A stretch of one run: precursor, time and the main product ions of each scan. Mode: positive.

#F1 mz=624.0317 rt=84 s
622.0270 999
540.0045 136
415.9739 75
477.9848 70
624.0373 61
351.9651 42
395.9605 39
455.9882 34
413.9727 32
475.9916 31
354.9295 31
353.9479 30

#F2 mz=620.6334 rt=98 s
540.0106 999
558.0285 435
477.9865 417
455.9897 372
353.9429 340
120.0837 307
395.9806 297
125.9907 282
393.9734 237
331.9529 232
413.9794 227
315.0457 217
475.9810 207
220.1540 205
335.3909 205
415.9641 205
555.8450 200
292.9253 197
496.9766 185
440.9389 180
166.0775 177
236.0020 177
245.9330 177
372.0453 177
298.1536 175
93.0664 170
171.1311 170
310.1616 170
277.0414 167
247.9301 162
389.2595 160
415.0469 160
416.9432 160
482.4783 157
528.3060 157
154.0882 155

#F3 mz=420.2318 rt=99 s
295.1431 999
296.1500 157
227.0737 155
68.8821 140
225.0652 127
212.8192 121
307.9775 116
131.0084 114
235.1100 112
234.1156 111
285.9657 111
337.1855 109
275.0894 106
190.9610 104
251.0887 104
294.1395 104
386.0620 104
304.0933 101
339.1871 97
346.9448 97
331.2062 96
302.8605 94
167.0755 92
205.0788 91
249.0738 91
177.0106 89
243.1056 89
313.2046 89
316.1802 89
357.2464 89
200.0798 87
280.9159 87
333.1558 87
377.0077 87
150.0901 86
206.8647 86

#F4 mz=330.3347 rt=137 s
330.3317 999
312.3181 171
201.0197 131
180.9888 122
123.1111 117
213.0795 115
245.0897 114
314.9439 114
134.8976 112
143.1133 112
196.8634 110
283.1554 108
128.0538 107
197.0907 105
135.1124 103
162.9820 103
251.1766 101
274.1305 101
314.2000 101
190.9772 98
255.0854 98
255.8543 98
327.4044 96
106.0922 94
225.1246 94
242.1176 94
154.9701 93
211.9470 93
213.0452 93
137.0858 91
313.2952 91
134.9877 89
154.9454 89
215.1083 87
270.1628 87
284.7263 82

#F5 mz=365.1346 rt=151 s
365.1372 999
363.2472 201
243.1106 199
233.0760 183
327.2170 174
121.0925 136
161.9583 130
172.9871 129
152.0712 125
227.1510 125
157.0978 120
307.2411 120
134.0515 112
149.1366 112
279.8534 112
285.1253 112
116.9098 111
252.1728 111
183.1235 107
244.0915 107
242.2008 105
195.0475 103
262.1817 103
181.8614 102
345.1690 102
325.2065 100
68.0875 98
109.0680 96
159.0246 96
235.1197 96
207.1444 94
323.1522 92
93.0796 91
123.0855 91
174.0501 91
273.1931 91

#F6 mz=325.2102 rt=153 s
325.2087 999
195.0829 93
97.1069 81
186.2184 74
323.1899 74
285.1209 70
260.2180 67
235.0823 66
154.0083 65
170.0811 65
179.0677 65
185.1648 64
115.9636 63
177.0096 63
287.1417 63
162.0893 61
199.0789 61
217.1641 61
133.1023 60
306.2444 59
109.0945 58
125.0657 58
221.8815 58
249.2103 58
285.1828 58
95.0883 57
256.2552 57
135.1159 56
207.1323 56
227.1023 56
245.8890 55
286.9703 55
165.1633 54
167.9930 54
269.1758 54
285.2686 54

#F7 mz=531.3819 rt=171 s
531.3855 999
146.9113 105
529.3974 94
186.1073 83
255.0939 77
416.3983 75
219.1100 73
499.4940 73
249.1540 71
371.2386 71
439.1685 71
440.3106 70
327.2311 68
339.1710 66
510.2848 66
417.2438 65
232.0991 62
359.2159 62
232.0587 61
313.1637 61
384.1874 61
490.2876 60
68.0725 59
219.8875 59
283.0706 59
529.3152 59
345.2308 58
427.1549 58
433.7575 58
485.3091 58
161.0938 57
204.0883 57
234.0778 57
273.2120 57
484.3375 57
165.0842 56

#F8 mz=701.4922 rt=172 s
373.2298 999
327.2242 831
328.2285 324
374.2365 218
371.2553 118
371.1648 80
375.2227 59
351.2523 49
376.2458 44
322.7048 41
643.2712 41
288.1702 40
305.7856 39
326.9968 39
576.9875 39
264.2826 36
153.0307 35
363.9934 35
374.1128 35
380.1579 35
305.2343 35
372.7645 34
373.7612 34
238.9905 33
373.3399 33
390.1835 33
404.2068 33
682.6036 33
186.1426 33
367.3234 32
639.3901 32
304.8999 32
74.0753 31
338.1870 31
258.1508 31
323.2549 31

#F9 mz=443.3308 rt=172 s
443.3263 999
327.2326 133
441.3078 123
329.2328 106
162.0565 91
343.0110 75
294.1396 74
185.0135 73
100.0713 72
373.2416 72
150.0991 70
182.0942 69
329.1606 68
297.1130 66
183.0450 65
190.9985 65
424.2431 65
279.1315 64
236.0374 63
382.1448 63
119.9835 62
230.0415 62
361.0757 62
227.1743 61
192.0218 58
273.0116 58
95.0844 57
157.0127 57
282.0917 57
343.1878 57
374.2125 57
199.0650 56
264.0801 56
143.0794 55
162.9687 55
315.1484 55

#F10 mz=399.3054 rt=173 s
399.3043 999
329.2461 149
117.9585 145
361.2683 118
397.2814 116
222.2430 102
225.1625 98
343.2147 92
167.9905 91
189.0803 91
231.1100 89
380.3749 89
243.1787 88
335.0725 87
277.1789 85
149.1253 82
252.2636 82
207.0437 81
301.1376 81
321.0786 81
381.3059 81
191.0974 78
257.0693 78
272.1223 78
130.1492 77
164.1177 77
355.1949 77
165.0842 75
186.9000 75
338.1359 75
344.2241 75
171.0002 74
263.9542 74
397.3385 74
195.0636 72
214.1163 72

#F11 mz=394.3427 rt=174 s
394.3424 999
134.0949 224
118.0620 133
106.0680 116
117.0340 106
347.2313 106
201.1398 103
132.9967 102
184.0650 102
334.1557 99
137.1246 96
167.0332 96
241.2109 93
95.0901 91
174.9883 91
264.2580 91
351.6530 91
355.2480 90
68.0167 88
189.0008 87
330.2646 87
333.2588 87
347.2760 87
265.2472 85
305.2292 82
186.0203 81
195.1216 81
334.0648 81
336.2628 81
349.1918 81
353.0635 81
187.0085 79
267.1703 76
283.2375 76
305.1494 75
165.1504 73

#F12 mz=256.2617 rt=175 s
256.2609 999
116.1040 202
144.1381 141
243.0453 133
102.0134 130
239.1810 126
162.1096 120
150.9843 115
254.2152 113
119.0599 111
49.0343 107
160.0912 107
102.0917 105
130.1128 105
157.0201 105
120.0771 104
202.0771 104
120.9019 102
145.1027 102
171.1145 102
146.9498 98
239.1288 98
199.1379 96
254.1455 96
95.0825 94
125.0880 94
163.1489 94
181.0870 92
143.0865 91
144.0845 91
181.0576 91
148.9663 89
153.0665 89
194.8693 89
196.1060 87
170.9897 85

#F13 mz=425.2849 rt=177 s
425.2821 999
170.9976 149
315.1225 146
176.9834 144
130.9921 120
153.0154 118
189.0105 113
174.9909 110
105.0389 104
171.0287 102
144.0010 100
343.1888 98
128.0150 97
133.0840 97
181.0133 93
205.0464 88
269.0943 86
178.9921 85
181.0535 85
244.8349 85
273.0990 85
174.0106 84
187.0144 84
195.0691 84
98.9609 82
381.2553 81
241.0691 80
307.1321 80
376.0298 80
112.9799 78
136.0933 78
139.9016 78
149.0245 78
156.9803 78
231.0676 78
300.2114 78

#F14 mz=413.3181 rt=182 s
413.3219 999
119.0841 136
171.0311 105
411.3474 99
131.0007 93
146.0066 93
181.0493 92
371.1453 92
319.1646 90
123.1192 89
289.9845 89
189.0062 87
135.0839 86
159.9904 86
217.0197 83
267.2353 83
346.8461 83
408.0798 81
126.9801 80
270.1286 80
289.0679 78
342.8264 75
344.2043 75
375.2588 75
411.2742 75
343.2166 74
105.0673 72
220.0522 72
234.1048 72
301.1384 72
327.2155 72
411.2901 72
154.1315 71
259.0902 71
397.4369 71
235.1339 69

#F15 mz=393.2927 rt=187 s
149.0215 999
264.2745 309
150.0267 233
174.9986 231
173.0123 194
199.0066 182
134.1003 171
352.1678 166
126.9719 135
148.9807 130
122.0695 128
148.9541 126
203.0278 124
124.1072 122
177.0042 122
176.9792 120
377.2678 120
327.2339 119
167.0195 117
206.1207 117
352.0260 117
159.1167 115
367.2036 113
170.9890 109
155.0436 105
201.1145 105
211.0151 105
132.9944 103
391.2400 103
98.9613 102
250.7785 102
391.2085 102
235.8875 100
252.9837 100
265.2828 100
156.9757 98

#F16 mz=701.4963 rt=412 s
327.2246 999
373.2305 975
374.2310 310
328.2291 269
375.2336 101
371.2511 67
372.2555 48
329.2387 46
117.0970 44
325.2118 43
137.0183 43
126.9696 42
343.2061 41
345.2338 40
372.2400 40
327.2877 36
264.2720 35
347.8705 34
430.0990 34
241.0516 34
258.0688 34
331.3148 34
90.9765 33
211.0190 33
437.2644 32
213.2105 32
264.1813 32
571.3076 32
136.1054 31
350.2621 31
351.2467 31
273.1145 31

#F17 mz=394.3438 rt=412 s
394.3462 999
134.0957 189
355.1804 82
379.2916 78
128.9528 77
150.0485 71
146.0602 67
329.2520 66
171.1022 63
147.1216 62
155.0320 60
310.7390 59
189.8800 58
184.0724 57
355.2273 57
149.0979 56
259.1172 56
351.1667 55
149.0179 53
158.9984 53
212.1206 53
357.1332 53
229.0756 52
262.1208 52
209.0457 51
327.0699 51
173.0918 50
178.1255 50
193.1231 50
190.9992 49
196.0679 49
270.0451 49
287.2365 49
303.2511 49
323.2498 49
351.2609 48

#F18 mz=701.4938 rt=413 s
373.2322 999
327.2242 670
328.2296 210
371.2628 205
371.1683 116
374.2341 94
266.1786 83
372.1591 80
109.9293 72
371.2095 72
301.1089 69
368.6786 68
509.2009 68
232.1062 64
297.8753 64
373.1042 63
353.2672 62
365.1338 62
327.1815 61
99.0820 61
309.3041 60
354.1793 60
375.2401 60
407.1591 59
680.5772 59
241.1721 58
377.3084 58
533.0631 56
115.0860 55
371.7996 55
576.0927 55
699.3214 55
327.2888 54
328.3330 54
511.1944 54
339.2164 53

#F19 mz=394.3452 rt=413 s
394.3458 999
134.0975 170
184.0738 164
303.2962 116
105.0271 110
329.3279 110
106.0628 108
310.1857 100
139.9987 99
310.1437 97
167.9818 96
261.1852 96
353.2122 96
155.0370 95
137.0789 93
151.0387 93
323.2585 93
385.2144 93
238.0766 92
257.0799 92
107.1008 90
136.9765 90
228.0403 90
115.9610 89
146.9915 87
165.0568 87
225.9246 87
113.1093 86
301.1399 86
172.0787 84
126.9652 83
135.1010 83
269.3303 80
100.9845 79
135.0824 79
225.1008 79

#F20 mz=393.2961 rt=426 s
149.0230 999
150.0330 239
189.0039 163
203.0172 163
233.0764 155
345.3026 154
168.0429 150
331.1735 142
314.0664 140
193.0475 136
158.9925 128
140.0387 126
173.0054 126
147.1145 124
349.2089 122
173.0528 117
240.0376 117
144.9814 115
167.9862 115
297.0960 113
121.0286 111
166.0621 111
167.0376 111
264.2300 111
131.0004 109
154.9955 109
176.8175 109
199.0266 109
228.0285 109
266.2760 109
199.0043 107
217.8859 107
313.8798 107
107.0639 105
157.0135 105
170.9929 105

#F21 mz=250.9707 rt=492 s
115.9592 999
133.9674 201
117.9581 173
99.9857 152
116.9541 152
114.9671 142
152.9446 141
211.9792 139
113.9642 136
97.9897 119
164.9805 116
209.9928 114
115.9853 111
137.0070 106
177.9111 100
179.1115 100
195.9542 100
205.9338 100
192.0312 98
132.9037 95
159.9238 95
174.9855 95
145.0150 93
167.9208 93
147.9815 92
149.9025 92
201.9314 92
132.9770 90
188.9448 89
196.9097 87
185.9294 85
131.0154 82
204.9506 82
151.9796 81
187.9107 81
206.9793 79

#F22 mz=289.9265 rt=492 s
115.9593 999
133.9714 298
158.0265 163
203.0657 163
128.8944 161
180.8961 161
134.9672 159
192.9440 157
164.9192 149
209.8747 145
116.9425 141
155.9693 141
156.8885 139
266.9086 139
176.9341 136
159.9640 134
194.9774 134
224.0348 134
276.9158 132
154.9408 130
113.9630 128
158.9349 128
100.9288 126
147.9573 126
202.9069 126
116.9583 124
201.8906 124
203.1819 124
122.0594 122
143.9685 122
188.9148 122
202.8790 122
288.2394 122
145.8900 120
159.0076 120
50.9557 118

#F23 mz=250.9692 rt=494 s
115.9602 999
133.9704 305
136.0054 164
173.8715 149
168.9246 109
152.9464 104
182.9628 103
223.0333 98
116.9599 96
226.9571 92
203.9356 91
136.9326 85
96.9607 84
100.9008 84
83.1083 78
168.0405 74
225.1042 73
246.8954 73
117.9984 72
140.8870 71
165.9957 71
162.9646 70
168.9488 70
188.9258 70
97.9941 67
167.8911 67
186.9121 67
131.9796 66
164.9167 66
171.9591 66
113.9650 65
132.9656 65
191.9431 65
210.9503 65
125.9752 64
195.9598 64

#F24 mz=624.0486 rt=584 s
622.0268 999
540.0093 163
475.9893 93
477.9940 88
558.0081 78
476.0137 67
269.9398 60
133.0875 58
622.1232 47
541.0289 42
329.9573 40
245.9400 39
331.9478 38
402.4839 36
175.0957 35
457.9857 35
190.1212 33
330.6893 33
329.9089 33
494.8115 33
351.9585 33
407.8815 33
408.5000 33
456.9991 32
115.0413 31
602.0563 31
290.9165 30
602.0026 30

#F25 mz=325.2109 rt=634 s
325.2117 999
273.0612 113
303.1742 102
147.1164 90
157.9733 90
164.1435 90
109.0992 88
141.0704 88
228.0683 86
286.1932 86
107.0903 84
248.1764 84
281.1647 84
285.1833 82
134.0997 80
242.0149 80
180.0936 79
283.3286 78
284.0685 78
210.1416 75
137.1273 72
186.2161 72
149.1437 71
226.0136 71
323.3161 71
189.0041 70
146.9043 64
157.0602 64
157.1076 64
177.0840 64
217.1588 64
262.8937 64
282.3157 64
148.0824 63
168.0088 63
241.1529 63

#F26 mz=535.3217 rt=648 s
535.3223 999
533.4171 212
532.3727 205
184.8926 193
219.0727 167
324.2792 160
278.9567 157
409.2556 155
343.2112 148
357.2009 145
444.2126 145
250.1693 141
286.7054 141
379.0673 141
266.0099 138
302.2344 138
391.8910 138
489.3080 138
221.8796 136
266.0715 136
490.2457 134
135.1171 131
270.9802 131
320.0158 129
360.7863 129
325.2033 124
327.2174 124
397.1302 124
395.2551 122
532.4047 122
309.2133 117
274.1437 114
328.2250 114
533.3640 114
269.0694 112
291.9290 112

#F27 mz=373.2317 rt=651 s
327.2274 999
328.2301 279
371.2302 215
265.2519 188
214.1259 161
90.9746 156
137.9857 154
163.1141 143
207.1790 143
181.9421 136
348.2526 136
356.2924 136
166.0927 134
236.0872 134
119.0843 130
151.1120 127
284.2640 127
262.1402 121
325.2202 121
331.2570 116
139.0759 112
131.0811 110
355.1816 110
287.1734 107
297.2342 107
363.0439 107
107.0474 105
285.1526 105
278.0478 103
93.9043 101
190.0993 101
201.0846 101
371.1631 101
309.1469 96
149.0228 94
189.1577 94

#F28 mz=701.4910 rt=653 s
373.2320 999
327.2235 796
374.2340 271
328.2311 191
371.2574 142
375.2500 108
312.3040 95
351.2458 91
291.1282 83
314.1651 82
90.9785 75
372.2062 69
372.2502 67
385.1328 66
126.9406 65
344.2159 65
345.1918 65
371.1607 65
250.9154 64
263.9264 64
389.1534 64
264.2618 63
263.9942 62
293.2042 62
367.2328 62
405.2885 61
612.3278 61
284.8037 58
296.3611 58
331.4019 58
345.2398 58
381.9640 58
638.3330 58
108.0823 56
282.2900 56
374.1569 56

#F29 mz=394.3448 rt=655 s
394.3443 999
134.0976 225
156.8318 109
206.0622 106
296.1505 105
377.1006 102
316.0920 100
140.9955 99
150.0240 97
264.2711 96
149.1322 94
154.0217 92
349.1835 92
335.1726 87
100.9687 84
324.2761 84
347.2501 84
199.0044 83
299.1018 83
324.1043 83
339.7003 83
391.2820 83
158.9699 82
171.0271 82
392.3095 82
195.0203 80
216.0298 80
267.1333 80
269.2231 80
275.1061 80
297.1798 80
324.1795 80
106.0647 79
151.0365 79
185.0226 79
281.1759 79

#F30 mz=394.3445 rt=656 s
394.3454 999
184.0791 177
134.0967 131
264.2585 110
153.0118 106
323.2531 96
150.0268 95
265.0742 95
284.7301 93
132.1028 90
313.2077 90
139.9988 89
159.1228 86
197.1133 86
215.1366 86
243.0870 86
111.0807 84
117.9851 84
154.9951 84
211.0945 83
190.0913 81
338.1815 81
349.2287 81
392.2615 81
142.1212 80
183.0110 80
222.1820 80
347.2485 80
163.0178 79
309.2137 79
315.1581 79
198.0465 77
130.9948 76
135.1057 76
160.9837 76
170.9877 76

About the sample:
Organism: Homo sapiens
Acquired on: maXis
Study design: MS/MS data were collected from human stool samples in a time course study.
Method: maXis instrument, MS/MS
Material: stool
Dataset: Human Stool Study from Human Stool
